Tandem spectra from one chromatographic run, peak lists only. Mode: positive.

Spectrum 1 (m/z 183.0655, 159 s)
183.068 100
155.076 26
165.098 25
167.097 25
97.968 23
140.070 14
95.043 13
164.112 12
140.001 12
130.958 11
140.049 10
159.960 10
109.103 9

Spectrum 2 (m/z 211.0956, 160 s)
149.062 100
211.099 98
128.106 22
193.084 18
205.087 16
105.034 16
203.028 16
150.066 15
141.058 14
195.136 14
105.014 14
149.030 13
192.140 12
194.118 12

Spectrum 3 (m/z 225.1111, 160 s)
225.109 100
165.053 70
209.152 47
99.010 46
203.021 41
149.095 37
95.059 33
107.086 31
127.118 31
148.117 29
184.116 28
105.060 27
93.073 27
121.026 26

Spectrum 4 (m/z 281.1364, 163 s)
185.152 100
265.261 79
265.148 73
181.165 69
179.189 63
271.063 60
167.143 59
263.092 59
113.095 56
117.031 49
97.104 46
109.105 46
253.257 45
123.113 44

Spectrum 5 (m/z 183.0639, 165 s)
183.062 100
165.073 21
159.969 17
171.103 16
123.048 13
155.061 12
84.959 10
159.930 9
154.057 7
95.053 6
103.065 4
160.180 4

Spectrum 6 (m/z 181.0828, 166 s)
181.083 100
127.107 15
141.964 13
158.984 12
159.971 11
139.057 10
159.938 10
121.077 9
131.966 9
157.013 9
107.081 8
136.938 7
162.942 4

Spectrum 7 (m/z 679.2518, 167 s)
365.136 100
337.104 46
366.138 27
338.102 7

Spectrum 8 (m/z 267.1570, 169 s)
249.112 100
250.116 18
187.074 12
97.071 5
205.047 4
251.103 4
231.098 4
221.049 4
265.086 4
159.083 4

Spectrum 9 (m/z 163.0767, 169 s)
163.075 100
105.033 22

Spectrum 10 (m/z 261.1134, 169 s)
99.045 100
183.104 90
135.026 75
188.995 72
209.136 72
207.102 69
209.204 66
253.080 66
223.087 65
124.087 62
244.111 61
199.107 60
242.128 57
185.084 56

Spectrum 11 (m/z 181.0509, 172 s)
142.029 100
163.140 100
153.092 85
97.971 49
157.970 47
97.109 36
168.915 33

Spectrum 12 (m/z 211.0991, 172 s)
149.059 100
107.032 13
165.090 9
195.100 9
105.067 8
105.037 8
150.048 8
151.079 8
150.067 6
193.113 6

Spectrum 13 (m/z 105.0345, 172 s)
105.034 100
95.038 17

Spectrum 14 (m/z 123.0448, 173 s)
123.047 100
123.085 42
123.024 24
122.059 24
122.035 18

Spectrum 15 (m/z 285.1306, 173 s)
283.148 100
265.257 94
157.010 63
266.266 60
163.072 59
225.134 57
265.090 57
151.039 54
181.026 50
175.151 49
237.104 47
267.111 47
97.105 46
283.195 43

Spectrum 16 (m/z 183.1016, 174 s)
183.098 100
137.102 71
147.060 42
119.080 29
165.088 25
159.960 24
109.023 23
132.976 22
141.950 16
123.122 15
97.969 10
153.896 9

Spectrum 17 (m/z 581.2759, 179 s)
267.158 100
337.107 19
268.159 14
578.212 9
265.142 6
317.036 5
317.065 5
579.214 4
319.155 4

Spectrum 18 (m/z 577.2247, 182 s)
577.226 100
337.104 12
365.127 8
265.142 8
261.108 4
233.074 4
366.131 2
338.119 2
307.152 2
262.095 2
231.060 2
263.091 2
267.159 2
339.115 2

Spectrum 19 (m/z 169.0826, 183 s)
169.086 100
153.080 26
106.040 19
151.110 9

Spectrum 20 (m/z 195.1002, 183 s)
195.101 100
99.044 13
177.091 9
97.062 7
119.083 7
161.095 7
164.986 7
87.062 6
153.098 5
170.971 5
179.109 5
150.067 2

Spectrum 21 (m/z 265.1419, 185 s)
265.141 100
205.090 4
249.140 2
209.166 2
209.115 2
217.081 2
173.049 2
189.087 2
163.110 2
190.095 2
229.137 2
97.104 1
205.059 1
209.050 1

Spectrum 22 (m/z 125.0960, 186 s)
125.099 100
107.080 23
84.960 19

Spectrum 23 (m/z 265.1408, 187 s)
265.142 100
249.150 3
209.118 2
205.008 2
209.105 2
222.057 2
249.116 2
177.047 2
189.131 2
245.078 2
124.074 2
157.038 2
223.141 1
235.104 1

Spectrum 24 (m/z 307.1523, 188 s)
307.153 100
305.130 4
291.163 3
270.195 3
124.052 3
271.196 3
285.152 3
107.072 3
249.063 3
121.111 3
271.149 3
247.081 2
266.992 2
223.095 2

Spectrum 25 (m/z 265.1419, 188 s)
265.141 100
249.103 7
205.085 6
209.109 4
247.245 2
229.068 2
207.139 2
228.135 2
263.114 2
173.066 2
246.123 2
231.111 2
231.147 2
146.046 2

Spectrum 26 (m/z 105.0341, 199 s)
105.034 100
105.010 17
105.064 8
104.102 6

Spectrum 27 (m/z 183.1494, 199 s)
156.134 100
161.104 23
165.052 21
156.105 20
159.971 19
157.141 18
177.983 18
157.132 15
97.967 13
159.998 7

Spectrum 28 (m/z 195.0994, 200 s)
195.099 100
105.032 10
163.088 8
177.116 7
159.084 6
163.026 6
181.861 4

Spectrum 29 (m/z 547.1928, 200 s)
337.105 100
338.111 19
233.077 11

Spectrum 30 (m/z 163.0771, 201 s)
163.075 100
105.026 19
147.082 9
120.052 9

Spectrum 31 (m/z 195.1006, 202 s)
195.099 100
179.103 16
131.941 5

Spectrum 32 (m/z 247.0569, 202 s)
189.110 100
97.104 80
171.102 59
124.083 49
113.963 43
212.108 42
149.056 37
105.034 36
190.121 36
193.127 36
212.171 36
181.022 35
229.111 34
107.081 30

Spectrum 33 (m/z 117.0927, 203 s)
117.092 100
89.062 11
89.043 4
90.901 1

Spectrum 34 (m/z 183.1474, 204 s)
183.144 100
156.139 49
106.039 38
125.057 27
157.053 18
108.087 16
105.036 16
123.082 15
139.074 15
156.114 14
157.133 14
107.039 12
166.095 12
159.971 9

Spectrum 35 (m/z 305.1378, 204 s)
305.138 100
245.094 17
164.064 14
265.009 14
223.134 12
285.210 10
288.134 9
241.158 9
269.179 7
268.194 6
261.066 6
284.034 6
261.113 6
265.121 6

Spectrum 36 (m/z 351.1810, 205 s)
351.184 100
349.124 12
235.094 11
349.199 11
349.160 10
307.142 10
293.136 9
181.058 9
235.068 9
333.207 7
236.071 6
283.120 6
165.098 6
290.105 6

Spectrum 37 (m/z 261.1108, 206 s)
259.099 100
163.121 75
162.981 74
199.062 71
259.172 69
227.135 68
202.049 65
244.169 60
235.080 58
249.061 53
242.134 33
258.752 15

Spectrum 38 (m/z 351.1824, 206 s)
351.179 100
349.201 51
349.146 27
283.058 26
151.098 17
111.077 15
217.082 15
207.026 15
235.038 14
185.108 14
333.064 14
335.184 12
221.131 12
312.130 11

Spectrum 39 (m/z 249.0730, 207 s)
129.053 100
129.018 62
107.052 56
221.010 51
213.166 50
149.101 38
217.043 38
213.080 37
105.037 36
95.087 33
177.058 33
247.210 30
233.113 29
245.069 28

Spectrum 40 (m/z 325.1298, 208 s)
323.149 100
323.098 27
223.138 26
323.113 23
163.045 16
303.021 16
251.121 15
183.112 15
171.120 14
101.054 13
265.243 13
309.198 13
169.095 12
135.065 12

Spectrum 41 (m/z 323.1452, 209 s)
265.137 100
275.127 87
194.043 73
143.067 63
155.104 63
307.140 59
321.184 54
223.133 51
139.113 49
266.260 48
225.140 47
157.101 45
243.099 45
321.172 45

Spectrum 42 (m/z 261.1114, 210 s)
261.113 100
119.043 13
143.105 10
227.168 10
207.962 8
97.060 8
219.081 8
237.092 8
243.125 6
243.148 6
245.222 5
121.097 3
242.157 2

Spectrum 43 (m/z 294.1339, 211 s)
211.097 100
149.064 40
211.054 31
167.156 26
215.024 24
212.108 22
123.034 20
233.149 19
115.042 17
149.045 16
212.091 16
147.081 16
271.082 15
213.118 14

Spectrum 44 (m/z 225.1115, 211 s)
207.138 100
143.068 42
147.124 42
184.104 34
123.120 32
196.991 31
209.156 29
145.065 27
125.084 27
82.979 24
191.148 20
219.058 20
207.035 10

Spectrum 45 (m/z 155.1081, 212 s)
155.109 100
95.089 21
109.097 20
83.086 18
137.088 17
137.071 15
95.074 14
93.053 13
119.084 13
127.105 4

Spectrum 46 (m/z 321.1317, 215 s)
321.132 100
319.111 17
274.017 17
205.118 17
284.199 17
123.043 14
107.047 13
167.109 13
230.087 12
319.195 12
144.118 11
256.061 10
183.105 10
165.113 9

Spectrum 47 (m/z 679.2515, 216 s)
365.135 100
337.104 58
366.140 25
338.108 10
365.067 7

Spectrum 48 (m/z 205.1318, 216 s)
205.136 100
187.126 28
179.105 23
173.088 20
169.156 16
178.126 7
194.076 4

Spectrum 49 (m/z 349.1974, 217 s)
347.186 100
347.108 98
123.050 87
312.184 76
193.095 75
165.086 74
241.044 73
153.054 71
176.067 70
298.092 69
347.234 69
160.995 68
211.132 68
245.093 65

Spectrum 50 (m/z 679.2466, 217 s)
365.137 100
337.104 47
366.139 31
338.108 9
365.054 7

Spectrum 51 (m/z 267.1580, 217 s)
267.155 100
179.027 13
227.049 12
263.099 12
176.985 11
249.148 10
133.088 10
233.224 10
251.246 10
107.079 9
231.212 9
125.047 9
165.165 8
191.080 8

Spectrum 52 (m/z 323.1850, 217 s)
321.142 100
321.181 93
287.159 92
265.114 65
303.161 58
173.119 57
247.234 57
215.014 54
284.276 54
105.018 53
321.225 52
306.169 51
229.002 47
215.147 45

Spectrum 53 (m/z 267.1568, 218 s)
267.154 100
249.155 29
248.257 22
209.116 17
181.172 16
196.998 14
195.119 14
187.075 14
183.085 13
220.977 13
239.144 13
181.041 12
105.035 12
173.030 12

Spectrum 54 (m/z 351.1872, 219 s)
349.161 100
349.198 57
257.151 44
215.145 40
160.135 37
179.066 37
176.065 33
227.190 31
245.117 31
293.140 31
237.150 30
183.102 27
335.076 27
289.140 27

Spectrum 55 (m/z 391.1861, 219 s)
389.250 100
213.109 27
373.192 23
227.134 20
167.078 20
82.101 19
335.181 17
374.156 17
233.068 16
375.219 16
348.012 16
143.102 15
267.041 15
266.106 14

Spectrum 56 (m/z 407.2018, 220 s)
405.171 100
339.218 84
251.122 57
249.097 54
389.198 54
155.099 43
207.102 42
195.087 41
252.119 40
388.195 39
319.189 38
405.133 38
253.199 37
293.132 36

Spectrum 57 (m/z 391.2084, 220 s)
389.247 100
149.023 17
227.126 15
373.207 15
389.134 14
245.136 10
383.124 9
139.099 8
107.085 8
233.089 7
207.062 7
221.120 7
255.159 7
194.067 7

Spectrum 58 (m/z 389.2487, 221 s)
389.251 100
227.129 9
237.102 7
387.130 7
233.063 6
351.119 5
373.215 5
387.183 5
305.095 5
373.160 5
141.134 5
197.053 4
245.139 4
308.085 4

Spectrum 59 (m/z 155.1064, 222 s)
155.109 100
95.089 36
137.097 33
109.104 28
119.087 16
143.029 8
99.082 8
93.077 8
107.085 8
138.084 7
137.066 7
93.060 7
113.063 4
99.034 4

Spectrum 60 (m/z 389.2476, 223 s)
389.249 100
217.081 35
217.062 22
387.219 17
337.109 17
369.125 15
357.085 14
387.132 10
319.060 10
149.100 9
264.071 9
235.156 9
210.075 9
325.220 8

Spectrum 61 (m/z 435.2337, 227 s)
233.058 100
433.257 76
433.190 75
163.074 70
237.059 66
178.086 61
317.016 57
237.157 55
263.136 54
379.253 53
110.084 52
321.147 49
233.106 47
419.219 47

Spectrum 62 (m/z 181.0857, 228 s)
163.080 100
105.040 55
97.963 52
159.973 48
123.048 31
121.104 25

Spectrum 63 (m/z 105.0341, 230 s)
105.034 100
105.066 15
105.013 14
105.248 3

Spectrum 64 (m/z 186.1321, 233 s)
163.116 100
163.935 38
125.098 25
171.102 25
99.077 20
181.034 17
181.126 14
182.122 14
126.098 4

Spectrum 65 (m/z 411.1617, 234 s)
411.163 100
351.129 18
409.233 14
409.254 14
291.103 10
393.222 8
131.089 7
291.130 6
251.126 6
149.106 6
137.088 5
395.196 5
331.166 5
352.136 4

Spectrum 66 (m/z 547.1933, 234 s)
337.104 100
338.107 23
233.078 13
339.101 6

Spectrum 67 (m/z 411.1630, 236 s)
409.218 100
189.069 46
266.029 34
409.169 32
296.155 29
376.182 29
149.089 28
309.102 28
164.953 28
240.178 27
223.122 27
232.088 27
219.067 24
395.196 24

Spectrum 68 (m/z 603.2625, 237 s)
365.136 100
261.108 22
366.140 19
367.149 5

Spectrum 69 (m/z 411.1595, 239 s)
351.145 100
409.231 74
351.108 62
291.106 55
375.184 49
105.036 48
285.054 48
185.127 45
233.087 44
135.063 42
99.042 41
141.087 40
409.171 40
181.050 37

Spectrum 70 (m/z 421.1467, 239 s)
421.147 100
419.238 9
419.199 4
261.103 4
185.110 4
163.099 3
195.143 3
133.103 3
375.207 3
419.124 3
175.072 3
298.941 3
137.064 3
229.108 3

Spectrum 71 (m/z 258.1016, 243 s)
164.079 100
163.079 73
215.023 56
258.100 50
105.032 43
197.003 38
179.000 32
160.986 28
191.064 28
240.131 27
197.022 25
239.122 19
163.040 18
165.081 18

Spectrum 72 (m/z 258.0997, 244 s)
197.011 100
239.132 94
215.027 82
258.097 79
164.077 70
163.075 66
160.986 64
240.130 59
217.037 57
179.000 45
245.124 34
162.993 32
105.034 26
165.085 25

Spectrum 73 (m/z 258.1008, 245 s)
258.103 100
215.019 93
240.135 85
197.017 81
163.075 80
164.079 71
179.005 59
239.132 38
209.071 26
160.996 25
206.071 24
105.026 22
171.031 21
249.100 21

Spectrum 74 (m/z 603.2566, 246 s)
365.135 100
261.110 35
366.139 23
262.113 6

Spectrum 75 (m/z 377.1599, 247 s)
258.102 100
295.086 20
160.994 13
197.008 13
277.065 11
105.034 9
215.021 8
197.088 8
295.033 7
179.002 6
260.105 6
313.086 6
106.036 5
175.096 5

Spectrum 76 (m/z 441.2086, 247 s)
261.106 100
202.214 30
267.042 30
397.737 28
175.080 26
311.176 24
155.025 22
151.115 21
385.234 21
245.152 20
293.201 20
294.311 20
423.284 20
167.060 20

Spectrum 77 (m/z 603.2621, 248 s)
365.135 100
261.110 35
366.141 23
262.124 5
367.154 4

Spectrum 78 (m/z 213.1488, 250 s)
195.135 100
213.146 61
93.069 44
149.136 27
150.064 20
177.129 16
196.147 15
97.064 14
107.064 12
108.090 12
159.100 12
135.095 11
196.118 11
81.069 11

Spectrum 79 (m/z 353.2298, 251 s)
353.230 100
227.053 3
343.183 3
237.059 3
112.086 3
279.217 3
319.179 3
335.193 2
175.106 2
180.144 2
141.098 2
183.173 2
336.188 2
223.137 2

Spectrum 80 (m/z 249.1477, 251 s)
241.019 100
213.034 92
215.027 34

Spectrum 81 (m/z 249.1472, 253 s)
249.151 100
215.022 17
96.096 16
160.993 13
215.140 13
231.135 10
139.103 9
225.099 9
197.009 9
158.102 8
169.039 8

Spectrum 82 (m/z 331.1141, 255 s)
331.113 100
149.057 28
329.196 3
293.223 2
329.079 2
175.116 2
124.084 2
187.079 2
150.070 2
132.049 2
137.131 2
219.132 2
261.104 2
152.134 2

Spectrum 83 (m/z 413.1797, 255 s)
411.230 100
209.154 86
227.132 86
157.113 73
235.134 66
203.089 64
393.232 59
149.059 56
397.211 48
115.022 47
240.150 47
162.096 45
334.155 45
129.052 42

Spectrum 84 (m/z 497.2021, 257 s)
261.109 100
259.091 61
497.195 42
262.103 17
495.207 11
377.089 10
377.159 10
437.176 10
260.105 8
438.184 8
438.124 8
257.120 7
317.113 7
318.128 7

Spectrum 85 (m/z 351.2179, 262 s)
349.197 100
349.169 76
233.068 41
349.135 37
195.071 34
333.159 33
249.182 30
254.984 26
109.057 26
240.958 26
290.191 26
297.114 25
201.169 25
287.151 25

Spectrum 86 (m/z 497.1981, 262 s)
261.110 100
497.201 73
337.095 33
378.166 27
262.112 23
437.180 22
233.078 16
437.093 15
437.154 14
495.305 14
235.120 13
147.090 13
175.114 13
139.076 12

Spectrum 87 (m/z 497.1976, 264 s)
497.196 100
261.109 59
175.115 25
437.163 20
233.078 16
317.129 16
495.209 14
337.106 14
495.293 10
447.259 8
161.097 8
175.089 8
157.098 8
235.092 8

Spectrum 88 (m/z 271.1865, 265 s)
271.188 100
97.098 11
193.148 11
111.037 9
97.064 9
187.092 8
246.105 8
138.133 8
237.154 8
111.105 7
245.081 7
165.055 6
269.149 6
217.170 6

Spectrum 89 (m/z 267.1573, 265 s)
233.117 100
149.124 68
175.072 66
209.157 65
251.177 59
199.988 55
177.044 49
191.098 49
163.014 45
239.057 44
220.164 43
221.103 40
249.111 40
231.074 39

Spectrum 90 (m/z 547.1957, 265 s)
337.105 100
338.104 18
233.067 12
545.257 6
545.299 6
307.149 5

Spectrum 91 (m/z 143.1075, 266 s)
143.110 100
83.082 22
97.966 14
128.581 5

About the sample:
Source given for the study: environmental samples
Mass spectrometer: maXis
Material: soil swab near human cadaver
Setting: semi-arid steppe facility
Method: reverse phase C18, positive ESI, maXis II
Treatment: cadaver decomposition
Project: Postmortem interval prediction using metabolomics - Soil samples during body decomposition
